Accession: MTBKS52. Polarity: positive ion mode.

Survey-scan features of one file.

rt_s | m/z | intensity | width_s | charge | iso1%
855 | 223.989 | 4.7e1 | 2 | - | -
855 | 114.012 | 1.2e1 | 4 | - | -
856 | 480.454 | 2.6e1 | 9 | - | -
856 | 619.432 | 1.7e1 | 5 | - | -
856 | 618.612 | 1.4e1 | 4 | - | -
856 | 662.653 | 1.3e1 | 4 | - | -
857 | 568.596 | 1.6e1 | 4 | - | -
857 | 101.507 | 1.6e1 | 14 | - | -
857 | 582.585 | 1.6e1 | 2 | - | -
857 | 504.448 | 1.5e1 | 6 | - | -
857 | 616.572 | 1.2e1 | 4 | - | -
857 | 492.453 | 2.2e1 | 15 | - | -
858 | 140.996 | 5.1e1 | 22 | - | -
858 | 608.602 | 1.6e1 | 3 | - | -
860 | 496.484 | 2.5e1 | 6 | - | -
860 | 144.983 | 2.2e1 | 8 | - | -
860 | 492.461 | 1.9e1 | 6 | - | -
860 | 141.958 | 3.8e1 | 9 | - | -
860 | 609.623 | 1.3e1 | 5 | - | -
861 | 245.881 | 2.5e1 | 3 | - | -
861 | 438.400 | 1.7e1 | 6 | - | -
861 | 114.072 | 1.2e1 | 5 | - | -
861 | 580.586 | 1.7e1 | 5 | - | -
862 | 564.546 | 2.2e1 | 8 | - | -
862 | 534.493 | 1.8e1 | 9 | - | -
862 | 554.566 | 1.6e1 | 5 | - | -
862 | 101.008 | 1.2e1 | 7 | - | -
862 | 182.964 | 7.2e1 | 4 | - | -
862 | 620.631 | 2.1e1 | 3 | - | -
862 | 590.554 | 1.9e1 | 6 | - | -
862 | 101.506 | 1.6e1 | 4 | - | -
862 | 526.421 | 1.4e1 | 4 | - | -
863 | 466.442 | 2.7e1 | 6 | - | -
863 | 508.483 | 2.3e1 | 5 | - | -
863 | 507.460 | 1.4e1 | 7 | - | -
863 | 443.337 | 3.9e1 | 9 | - | -
863 | 241.884 | 3.2e1 | 9 | - | -
863 | 538.526 | 2.1e1 | 10 | - | -
863 | 490.437 | 1.4e1 | 4 | - | -
863 | 470.464 | 1.2e1 | 6 | - | -
864 | 101.073 | 3.3e1 | 9 | - | -
864 | 284.912 | 2.8e1 | 4 | - | -
864 | 355.284 | 2.5e1 | 5 | - | -
864 | 606.602 | 2.1e1 | 10 | - | -
864 | 531.388 | 2.1e1 | 3 | - | -
864 | 113.966 | 2.0e1 | 6 | - | -
864 | 178.991 | 1.4e1 | 5 | - | -
864 | 183.962 | 1.3e1 | 3 | - | -
864 | 456.460 | 1.4e1 | 3 | - | -
865 | 592.585 | 2.1e1 | 6 | - | -
865 | 484.491 | 1.3e1 | 5 | - | -
865 | 482.478 | 2.6e1 | 4 | - | -
865 | 562.543 | 2.4e1 | 3 | - | -
865 | 518.467 | 1.5e1 | 5 | - | -
865 | 530.462 | 1.4e1 | 3 | - | -
865 | 524.507 | 1.4e1 | 4 | - | -
866 | 399.318 | 3.3e1 | 6 | - | -
866 | 492.446 | 2.6e1 | 3 | - | -
866 | 634.629 | 1.9e1 | 8 | - | -
866 | 284.906 | 2.1e1 | 5 | - | -
866 | 286.903 | 1.7e1 | 3 | - | -
867 | 399.304 | 3.1e1 | 4 | - | -
867 | 602.555 | 1.9e1 | 4 | - | -
867 | 504.473 | 1.7e1 | 4 | - | -
867 | 648.638 | 1.4e1 | 5 | - | -
867 | 142.990 | 2.7e1 | 19 | - | -
867 | 510.505 | 1.5e1 | 4 | - | -
867 | 512.536 | 1.4e1 | 4 | - | -
868 | 578.565 | 2.7e1 | 7 | - | -
868 | 241.881 | 2.6e1 | 5 | - | -
868 | 664.666 | 1.5e1 | 3 | - | -
868 | 464.431 | 1.5e1 | 8 | - | -
868 | 101.965 | 1.4e1 | 5 | - | -
868 | 526.538 | 1.3e1 | 4 | - | -
868 | 650.656 | 1.3e1 | 7 | - | -
868 | 115.964 | 2.7e1 | 8 | - | -
869 | 552.554 | 3.3e1 | 12 | 1 | 38
869 | 496.486 | 2.6e1 | 9 | - | -
869 | 101.069 | 2.4e1 | 5 | - | -
869 | 495.479 | 1.3e1 | 2 | - | -
869 | 594.591 | 2.6e1 | 4 | - | -
870 | 399.313 | 2.3e1 | 7 | - | -
870 | 114.015 | 1.5e1 | 6 | - | -
870 | 413.268 | 1.4e1 | 4 | - | -
870 | 522.493 | 2.4e1 | 5 | - | -
870 | 576.541 | 2.3e1 | 3 | - | -
870 | 137.967 | 1.4e1 | 7 | - | -
871 | 494.478 | 3.0e1 | 3 | - | -
871 | 506.468 | 2.9e1 | 11 | - | -
871 | 113.966 | 1.8e1 | 6 | - | -
871 | 223.988 | 5.6e1 | 14 | - | -
871 | 490.439 | 2.3e1 | 4 | - | -
871 | 256.907 | 1.6e1 | 6 | - | -
872 | 562.534 | 3.0e1 | 11 | - | -
872 | 648.636 | 1.9e1 | 4 | - | -
872 | 479.451 | 1.3e1 | 3 | - | -
872 | 241.887 | 3.5e1 | 4 | - | -
873 | 245.881 | 2.6e1 | 5 | - | -
873 | 582.611 | 1.7e1 | 4 | - | -
873 | 154.965 | 1.5e1 | 5 | - | -
873 | 593.596 | 1.4e1 | 4 | - | -
873 | 470.467 | 1.7e1 | 5 | - | -
873 | 146.981 | 1.3e1 | 4 | - | -
874 | 548.516 | 2.7e1 | 7 | - | -
874 | 604.579 | 2.6e1 | 5 | - | -
874 | 618.598 | 2.5e1 | 7 | - | -
874 | 144.978 | 1.9e1 | 6 | - | -
874 | 595.600 | 1.4e1 | 4 | - | -
874 | 505.253 | 4.8e1 | 5 | - | -
874 | 590.551 | 2.5e1 | 5 | - | -
874 | 618.585 | 1.9e1 | 8 | - | -
874 | 498.494 | 1.7e1 | 5 | - | -
875 | 142.990 | 2.3e1 | 5 | - | -
875 | 582.597 | 2.1e1 | 4 | - | -
875 | 609.611 | 1.2e1 | 3 | - | -
875 | 570.461 | 1.2e1 | 3 | - | -
875 | 186.980 | 5.0e1 | 10 | - | -
875 | 466.270 | 2.3e1 | 4 | - | -
875 | 284.913 | 2.2e1 | 5 | - | -
875 | 662.651 | 1.5e1 | 4 | - | -
876 | 508.487 | 3.1e1 | 3 | - | -
876 | 115.966 | 2.7e1 | 3 | - | -
876 | 550.526 | 2.6e1 | 4 | - | -
876 | 158.965 | 1.6e1 | 4 | - | -
876 | 526.518 | 2.7e1 | 4 | - | -
876 | 596.608 | 2.2e1 | 8 | - | -
877 | 145.956 | 3.6e1 | 9 | - | -
877 | 540.545 | 2.8e1 | 8 | - | -
877 | 554.574 | 2.3e1 | 9 | - | -
877 | 245.877 | 2.2e1 | 2 | - | -
877 | 113.964 | 2.1e1 | 5 | - | -
877 | 413.294 | 1.4e1 | 3 | - | -
877 | 537.509 | 1.3e1 | 6 | - | -
877 | 466.437 | 3.3e1 | 8 | - | -
877 | 470.461 | 1.8e1 | 4 | - | -
877 | 464.428 | 1.4e1 | 4 | - | -
878 | 566.561 | 4.2e1 | 14 | - | -
878 | 468.457 | 3.0e1 | 4 | - | -
878 | 138.971 | 1.9e1 | 4 | - | -
878 | 536.526 | 2.6e1 | 3 | - | -
878 | 632.599 | 2.0e1 | 4 | - | -
879 | 447.253 | 6.3e1 | 11 | - | -
879 | 578.570 | 3.0e1 | 5 | - | -
879 | 606.604 | 2.5e1 | 4 | - | -
879 | 546.506 | 2.5e1 | 8 | - | -
879 | 672.647 | 1.3e1 | 8 | - | -
879 | 492.461 | 3.5e1 | 15 | - | -
879 | 562.534 | 2.6e1 | 3 | - | -
879 | 442.440 | 1.7e1 | 5 | - | -
879 | 563.529 | 1.3e1 | 5 | - | -
880 | 582.601 | 2.7e1 | 5 | - | -
880 | 245.882 | 2.6e1 | 4 | - | -
880 | 525.515 | 1.4e1 | 5 | - | -
880 | 484.476 | 2.3e1 | 4 | - | -
881 | 637.315 | 6.0e1 | 5 | - | -
881 | 552.551 | 3.7e1 | 5 | - | -
881 | 538.534 | 2.8e1 | 5 | - | -
881 | 638.308 | 1.8e1 | 4 | - | -
881 | 505.466 | 1.7e1 | 5 | - | -
881 | 581.586 | 1.4e1 | 9 | - | -
881 | 508.496 | 3.5e1 | 5 | - | -
881 | 674.669 | 1.4e1 | 5 | - | -
882 | 284.914 | 2.6e1 | 4 | - | -
882 | 596.629 | 1.7e1 | 4 | - | -
882 | 660.643 | 1.6e1 | 6 | - | -
882 | 117.962 | 1.5e1 | 8 | - | -
882 | 630.601 | 1.5e1 | 5 | - | -
882 | 564.555 | 3.3e1 | 5 | - | -
882 | 590.563 | 3.1e1 | 9 | - | -
882 | 487.380 | 1.8e1 | 4 | - | -
882 | 541.556 | 1.3e1 | 7 | - | -
883 | 618.597 | 2.4e1 | 8 | - | -
883 | 646.630 | 2.4e1 | 3 | - | -
883 | 621.618 | 2.2e1 | 6 | - | -
883 | 448.255 | 1.5e1 | 4 | - | -
883 | 592.576 | 3.8e1 | 5 | - | -
883 | 482.474 | 3.7e1 | 9 | - | -
883 | 520.491 | 3.1e1 | 10 | - | -
883 | 656.609 | 1.8e1 | 5 | - | -
883 | 481.466 | 1.7e1 | 4 | - | -
884 | 115.965 | 3.3e1 | 10 | - | -
884 | 608.610 | 2.7e1 | 13 | - | -
884 | 567.574 | 2.4e1 | 3 | - | -
884 | 535.514 | 1.7e1 | 3 | - | -
884 | 564.540 | 3.5e1 | 14 | - | -
884 | 622.629 | 2.9e1 | 6 | - | -
884 | 311.255 | 2.2e1 | 4 | - | -
884 | 438.415 | 1.2e1 | 5 | - | -
885 | 182.966 | 6.9e1 | 4 | - | -
885 | 662.657 | 2.8e1 | 6 | - | -
885 | 602.560 | 2.0e1 | 2 | - | -
885 | 551.545 | 1.9e1 | 4 | - | -
885 | 539.205 | 1.8e1 | 3 | 3 | 100
885 | 628.567 | 1.7e1 | 3 | - | -
885 | 469.459 | 1.5e1 | 4 | - | -
885 | 369.273 | 1.2e1 | 3 | - | -
885 | 689.671 | 1.2e1 | 7 | - | -
885 | 496.485 | 4.2e1 | 4 | - | -
885 | 636.655 | 3.1e1 | 3 | - | -
885 | 100.012 | 2.7e1 | 35 | - | -
885 | 546.494 | 2.5e1 | 7 | - | -
885 | 544.498 | 1.6e1 | 6 | - | -
885 | 256.920 | 1.5e1 | 5 | - | -
885 | 656.623 | 1.3e1 | 6 | - | -
886 | 245.881 | 2.8e1 | 3 | - | -
886 | 572.518 | 2.2e1 | 4 | - | -
886 | 509.480 | 1.9e1 | 6 | - | -
886 | 523.503 | 1.9e1 | 10 | - | -
886 | 534.499 | 3.6e1 | 3 | - | -
887 | 538.527 | 4.4e1 | 7 | - | -
887 | 524.514 | 3.2e1 | 3 | - | -
887 | 672.629 | 1.5e1 | 8 | - | -
887 | 442.443 | 1.3e1 | 6 | - | -
887 | 505.247 | 5.7e1 | 5 | - | -
887 | 648.657 | 2.4e1 | 4 | - | -
887 | 440.424 | 1.6e1 | 11 | - | -
887 | 593.576 | 1.4e1 | 3 | - | -
887 | 101.966 | 1.3e1 | 3 | - | -
888 | 580.578 | 3.9e1 | 4 | - | -
888 | 546.507 | 2.9e1 | 5 | - | -
888 | 466.443 | 2.5e1 | 3 | - | -
888 | 490.435 | 1.8e1 | 5 | - | -
888 | 628.588 | 1.6e1 | 6 | - | -
888 | 183.960 | 1.5e1 | 5 | - | -
888 | 595.606 | 1.4e1 | 3 | - | -
888 | 510.495 | 4.8e1 | 4 | - | -
888 | 544.492 | 2.6e1 | 5 | - | -
888 | 507.475 | 2.0e1 | 4 | - | -
888 | 567.573 | 2.0e1 | 5 | - | -
888 | 646.624 | 1.9e1 | 3 | - | -
888 | 663.673 | 1.2e1 | 4 | - | -
888 | 505.465 | 1.2e1 | 5 | - | -
889 | 508.488 | 6.4e1 | 21 | - | -
889 | 140.994 | 6.1e1 | 8 | - | -
889 | 580.585 | 3.9e1 | 6 | - | -
889 | 634.627 | 2.8e1 | 5 | - | -
889 | 504.445 | 2.6e1 | 6 | - | -
889 | 558.505 | 2.0e1 | 6 | - | -
889 | 525.515 | 1.8e1 | 6 | - | -
889 | 100.961 | 1.5e1 | 7 | - | -
889 | 465.258 | 5.0e1 | 5 | - | -
889 | 536.514 | 4.2e1 | 6 | - | -
889 | 518.473 | 3.8e1 | 9 | 1 | 45
889 | 636.641 | 3.4e1 | 4 | - | -
889 | 606.593 | 3.1e1 | 3 | - | -
889 | 648.638 | 2.8e1 | 5 | - | -
889 | 506.257 | 2.0e1 | 8 | - | -
889 | 586.536 | 2.0e1 | 9 | - | -
889 | 137.967 | 1.4e1 | 3 | - | -
890 | 553.550 | 2.0e1 | 7 | - | -
890 | 643.598 | 1.3e1 | 4 | - | -
890 | 573.519 | 1.2e1 | 3 | - | -
890 | 524.522 | 4.5e1 | 8 | - | -
890 | 532.484 | 4.2e1 | 14 | - | -
890 | 554.561 | 3.7e1 | 5 | - | -
890 | 165.993 | 2.9e1 | 11 | - | -
890 | 466.273 | 1.6e1 | 9 | - | -
890 | 569.575 | 1.6e1 | 3 | - | -
890 | 556.474 | 1.5e1 | 3 | - | -
890 | 666.703 | 1.3e1 | 5 | - | -
891 | 537.521 | 2.6e1 | 7 | - | -
891 | 650.669 | 2.4e1 | 3 | - | -
891 | 186.981 | 5.3e1 | 15 | - | -
891 | 141.957 | 3.8e1 | 8 | - | -
891 | 596.616 | 2.7e1 | 5 | - | -
891 | 644.623 | 2.5e1 | 7 | - | -
891 | 549.524 | 1.8e1 | 5 | - | -
892 | 568.584 | 3.0e1 | 8 | - | -
892 | 144.989 | 2.8e1 | 4 | - | -
892 | 684.640 | 2.1e1 | 5 | - | -
892 | 442.435 | 1.8e1 | 3 | - | -
892 | 584.504 | 1.5e1 | 4 | - | -
892 | 520.486 | 5.6e1 | 16 | - | -
892 | 468.462 | 3.6e1 | 9 | - | -
892 | 245.880 | 3.6e1 | 10 | - | -
892 | 633.593 | 1.4e1 | 3 | - | -
893 | 141.985 | 5.9e1 | 5 | - | -
893 | 447.251 | 4.7e1 | 17 | 1 | 43
893 | 676.668 | 2.0e1 | 5 | 1 | 45
893 | 556.585 | 2.0e1 | 5 | - | -
893 | 270.098 | 1.8e1 | 5 | - | -
893 | 483.464 | 1.7e1 | 5 | - | -
893 | 724.670 | 1.2e1 | 6 | - | -
894 | 496.493 | 5.3e1 | 4 | - | -
894 | 538.525 | 4.3e1 | 5 | - | -
894 | 540.550 | 3.8e1 | 7 | - | -
894 | 590.567 | 3.7e1 | 4 | - | -
894 | 466.433 | 2.3e1 | 5 | - | -
894 | 313.905 | 2.1e1 | 8 | - | -
894 | 674.644 | 1.6e1 | 4 | - | -
894 | 465.265 | 4.9e1 | 3 | - | -
894 | 492.453 | 3.6e1 | 4 | - | -
894 | 658.625 | 3.0e1 | 12 | - | -
894 | 539.194 | 2.8e1 | 13 | - | -
894 | 539.546 | 1.9e1 | 4 | - | -
895 | 572.512 | 2.6e1 | 6 | - | -
895 | 521.494 | 2.3e1 | 12 | - | -
895 | 558.503 | 2.2e1 | 6 | - | -
895 | 645.616 | 1.2e1 | 5 | - | -
895 | 115.967 | 4.5e1 | 9 | - | -
895 | 512.515 | 3.9e1 | 9 | - | -
895 | 291.888 | 1.3e1 | 6 | - | -
895 | 485.502 | 1.2e1 | 6 | - | -
895 | 258.899 | 1.2e1 | 4 | - | -
896 | 482.465 | 4.8e1 | 8 | - | -
896 | 569.591 | 2.1e1 | 3 | - | -
896 | 165.990 | 2.1e1 | 7 | - | -
896 | 313.910 | 1.9e1 | 6 | - | -
896 | 591.571 | 1.8e1 | 4 | - | -
896 | 311.262 | 1.7e1 | 3 | - | -
896 | 457.336 | 1.6e1 | 5 | - | -
896 | 617.600 | 1.6e1 | 5 | - | -
896 | 626.658 | 1.5e1 | 4 | - | -
896 | 514.534 | 1.4e1 | 5 | - | -
896 | 634.631 | 3.9e1 | 3 | - | -
896 | 577.557 | 2.4e1 | 5 | - | -
896 | 563.524 | 1.9e1 | 4 | - | -
896 | 497.497 | 1.8e1 | 4 | - | -
896 | 286.909 | 1.7e1 | 10 | - | -
896 | 185.988 | 1.5e1 | 4 | - | -
897 | 549.519 | 2.8e1 | 6 | - | -
897 | 579.567 | 2.3e1 | 5 | - | -
897 | 656.606 | 1.9e1 | 3 | - | -
897 | 670.615 | 1.8e1 | 13 | - | -
897 | 527.227 | 1.4e1 | 4 | - | -
897 | 142.991 | 3.6e1 | 6 | - | -
897 | 492.461 | 3.6e1 | 3 | - | -
897 | 632.610 | 3.3e1 | 5 | - | -
897 | 616.580 | 2.9e1 | 6 | - | -
897 | 544.484 | 2.5e1 | 4 | - | -
897 | 631.611 | 1.8e1 | 7 | - | -
898 | 522.504 | 6.8e1 | 23 | - | -
898 | 580.574 | 5.0e1 | 6 | - | -
898 | 660.651 | 2.7e1 | 3 | - | -
898 | 509.491 | 2.1e1 | 10 | - | -
898 | 483.475 | 2.0e1 | 21 | - | -
898 | 692.697 | 1.7e1 | 6 | - | -
898 | 476.411 | 1.2e1 | 7 | - | -
898 | 622.622 | 4.3e1 | 5 | - | -
898 | 620.612 | 3.9e1 | 7 | - | -
898 | 245.878 | 3.8e1 | 5 | - | -
898 | 541.202 | 2.2e1 | 8 | - | -
898 | 684.657 | 2.1e1 | 3 | - | -
899 | 466.443 | 2.8e1 | 4 | - | -
899 | 178.993 | 2.3e1 | 3 | - | -
899 | 183.965 | 1.9e1 | 3 | - | -
899 | 603.579 | 1.7e1 | 8 | - | -
899 | 443.340 | 1.4e1 | 4 | - | -
899 | 442.442 | 1.2e1 | 5 | - | -
899 | 496.479 | 6.1e1 | 4 | - | -
899 | 499.503 | 2.1e1 | 3 | - | -
899 | 456.452 | 2.0e1 | 5 | - | -
899 | 513.525 | 1.5e1 | 8 | - | -
900 | 630.595 | 2.7e1 | 9 | - | -
900 | 573.511 | 1.9e1 | 6 | - | -
900 | 295.893 | 1.3e1 | 4 | - | -
900 | 594.587 | 5.1e1 | 4 | - | -
900 | 482.478 | 4.2e1 | 8 | - | -
900 | 478.447 | 2.2e1 | 9 | - | -
900 | 556.461 | 1.7e1 | 4 | - | -
901 | 550.536 | 5.7e1 | 14 | - | -
901 | 554.565 | 4.5e1 | 6 | - | -
901 | 623.627 | 2.9e1 | 5 | - | -
901 | 539.539 | 2.7e1 | 3 | - | -
901 | 537.512 | 2.7e1 | 6 | - | -
901 | 644.620 | 2.6e1 | 4 | - | -
901 | 137.967 | 2.2e1 | 8 | - | -
901 | 598.616 | 1.8e1 | 3 | - | -
901 | 223.991 | 7.0e1 | 6 | - | -
901 | 470.472 | 3.0e1 | 9 | - | -
902 | 596.604 | 4.2e1 | 6 | - | -
902 | 563.536 | 3.0e1 | 6 | - | -
902 | 530.488 | 2.6e1 | 5 | - | -
902 | 313.912 | 2.5e1 | 3 | - | -
902 | 547.500 | 2.2e1 | 7 | - | -
902 | 154.965 | 1.9e1 | 5 | - | -
902 | 603.407 | 1.8e1 | 5 | - | -
902 | 564.551 | 6.1e1 | 15 | - | -
902 | 144.984 | 5.6e1 | 10 | - | -
902 | 581.580 | 3.0e1 | 4 | - | -
902 | 511.495 | 2.3e1 | 3 | - | -
902 | 481.458 | 1.7e1 | 10 | - | -
902 | 476.433 | 1.6e1 | 8 | - | -
902 | 527.223 | 1.2e1 | 4 | - | -
903 | 546.504 | 5.3e1 | 12 | - | -
903 | 622.629 | 4.8e1 | 5 | - | -
903 | 512.512 | 3.9e1 | 5 | - | -
903 | 518.468 | 3.5e1 | 11 | - | -
903 | 533.496 | 2.2e1 | 9 | - | -
903 | 603.583 | 2.0e1 | 4 | - | -
903 | 663.650 | 2.0e1 | 5 | - | -
903 | 527.239 | 1.9e1 | 10 | - | -
903 | 528.538 | 1.8e1 | 4 | - | -
903 | 154.987 | 1.3e1 | 5 | - | -
903 | 535.504 | 3.0e1 | 6 | - | -
903 | 519.475 | 2.1e1 | 4 | - | -
904 | 465.265 | 4.5e1 | 8 | - | -
904 | 565.553 | 4.3e1 | 17 | - | -
904 | 646.627 | 3.9e1 | 10 | - | -
904 | 521.496 | 3.0e1 | 3 | - | -
